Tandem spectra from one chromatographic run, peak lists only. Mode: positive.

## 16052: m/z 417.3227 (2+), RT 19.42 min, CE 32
512.3293 124
510.3134 85
424.3341 72
408.8178 515
408.3169 999
302.7796 97
262.2536 66
242.0634 242
234.6376 58
224.0552 84
184.0734 79
104.1074 233
97.1011 57
95.0852 75
93.0693 68
92.0571 50
91.0540 156
86.0962 156
81.0700 74
79.0542 56
69.0696 71
67.0540 75

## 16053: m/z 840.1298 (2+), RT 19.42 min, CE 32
869.5901 37
868.5899 50
867.5872 42
840.1266 248
831.6257 29
831.1309 30
686.5172 23
685.5247 27
684.5252 36
633.3699 32
632.3727 66
631.3698 59
629.6068 29
628.6026 53
611.5925 31
610.5912 66
526.3312 42
517.3240 33
262.2530 31
185.0766 72
184.0733 999
124.9998 60

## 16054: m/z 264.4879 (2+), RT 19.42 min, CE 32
289.9200 132
271.9068 47
243.9666 82
243.4651 196
241.8613 63
236.9556 142
236.4567 490
234.9598 157
234.4592 489
229.4498 98
227.9519 343
227.4515 999
226.9548 64
220.9446 85
220.4438 235
218.9514 62
218.4465 94
209.8811 49
146.9748 195
128.9641 74
96.9377 106
74.9377 51

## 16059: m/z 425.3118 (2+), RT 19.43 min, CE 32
666.5060 37
425.3110 999
416.8083 90
416.3082 254
409.7891 44
409.2890 46
365.1955 141
264.2677 127
263.2562 49
262.2530 203
259.0013 61
256.0042 111
242.6280 68
240.0303 71
198.9679 99
184.0735 692
180.9570 151
162.9465 118
124.9997 47
104.1072 39
95.0853 36
86.0966 193

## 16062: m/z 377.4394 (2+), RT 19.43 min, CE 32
358.9152 121
358.4136 219
356.9170 127
356.4167 193
349.9089 551
349.4993 98
349.4089 999
348.9103 166
347.4151 101
346.9162 102
340.9029 170
340.4041 325
337.4085 110
331.4007 108
328.9005 97
328.3994 173
321.3757 107
316.9599 112
312.3684 109
296.9545 206
278.9430 167
202.8713 108

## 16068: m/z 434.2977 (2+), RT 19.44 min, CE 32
666.5087 30
434.2987 85
425.7916 235
425.2951 82
424.7949 189
265.2709 25
264.2685 78
262.2530 112
258.9998 49
256.0009 54
237.9918 26
185.0777 30
184.0734 999
181.0528 28
167.0370 23
125.0003 55
104.1077 25
86.0963 117

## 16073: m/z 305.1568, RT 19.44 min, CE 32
305.1578 999
290.9625 258
276.8510 53
272.9498 45
242.9048 126
234.8994 149
232.8833 53
230.8663 70
221.8849 79
220.8838 859
219.8745 236
218.8680 674
217.8580 68
216.8904 99
203.8795 192
202.8732 565
201.8654 248
184.8613 39
102.9482 53
84.9376 72
67.9350 208
51.9403 134

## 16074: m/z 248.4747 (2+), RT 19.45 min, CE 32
289.9191 290
236.9607 130
236.4567 497
234.4577 114
234.0284 365
229.4498 284
227.9505 375
227.4520 999
220.9452 121
220.4443 502
218.8677 117
217.0103 108
189.0079 223
188.0219 565
186.0062 183
159.0666 383
152.9863 110
147.9906 204
146.9739 400
128.9643 113
115.0762 113
96.9379 172

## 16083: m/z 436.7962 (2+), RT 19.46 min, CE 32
670.5103 21
428.2869 35
427.2938 127
426.2823 26
264.2682 52
263.2569 25
262.2518 73
186.0775 73
185.0773 121
184.1033 22
184.0736 999
184.0361 40
170.0113 21
124.9995 70
86.0964 114

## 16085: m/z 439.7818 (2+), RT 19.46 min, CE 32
863.0395 84
519.3973 103
518.3903 419
492.3800 113
397.9047 116
239.2250 84
218.8722 99
189.0054 84
184.0734 999
169.7186 65
124.9993 81
86.0970 215
67.5175 66

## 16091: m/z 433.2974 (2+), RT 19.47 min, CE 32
663.5078 24
433.3004 179
424.7945 411
424.2926 999
423.7938 273
264.2683 127
263.2578 23
262.2528 189
256.0034 344
255.0062 112
250.1205 22
237.9933 56
196.9317 31
184.0734 413
125.0008 33
104.1065 48
95.0860 32
93.0701 32
86.0964 114
83.0856 23
81.0702 34
69.0699 25

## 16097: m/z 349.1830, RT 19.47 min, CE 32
349.1827 999
338.9618 10
320.9603 112
305.0522 9
302.9469 70
302.8022 13
272.9828 72
228.8708 10
218.8894 72
216.8737 58
201.8867 10
200.8788 66
196.9755 9
139.0147 19
84.9377 9
82.9427 7
72.9189 9
64.9774 10

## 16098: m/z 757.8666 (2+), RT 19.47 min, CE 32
917.8323 26
916.8350 62
757.8665 119
612.9050 59
599.8907 39
598.8923 187
596.8991 60
594.9032 46
584.9019 31
453.9305 21
439.9148 71
435.9202 24
405.8734 27
374.7236 24
291.8061 21
184.0734 999
124.9995 51

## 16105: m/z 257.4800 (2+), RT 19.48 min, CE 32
243.0014 128
236.4601 149
227.4523 141
224.9872 324
219.8825 214
218.8836 326
217.8836 290
214.9671 133
211.0464 87
210.9721 999
203.8835 143
202.8862 336
199.8750 121
197.9572 142
196.9568 770
194.9763 390
182.9410 136
180.9614 816
166.9458 154
146.9746 114
125.0270 318
67.9349 87

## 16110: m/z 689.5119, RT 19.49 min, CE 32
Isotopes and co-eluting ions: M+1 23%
689.5114 999
407.2536 23
405.2075 24
404.1958 20
351.2302 45
339.2916 40
339.1662 23
332.1746 59
331.1703 51
313.2761 25
188.9436 18
187.9481 31
184.0722 21

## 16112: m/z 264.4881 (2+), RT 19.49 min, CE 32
289.9182 164
271.9111 55
243.9646 56
243.4651 186
241.8594 59
236.9567 179
236.4569 515
234.9603 157
234.4595 487
229.9505 53
229.4482 103
227.9516 305
227.4514 999
226.9536 61
220.9443 78
220.4440 233
218.4454 84
209.8787 51
146.9745 202
128.9643 92
96.9377 110
74.9375 55

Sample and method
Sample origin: Homo sapiens
Mass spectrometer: Thermo Q Exactive HF-X Orbitrap
Material: NIST SRM 1950 blood plasma
Run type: standard
Sample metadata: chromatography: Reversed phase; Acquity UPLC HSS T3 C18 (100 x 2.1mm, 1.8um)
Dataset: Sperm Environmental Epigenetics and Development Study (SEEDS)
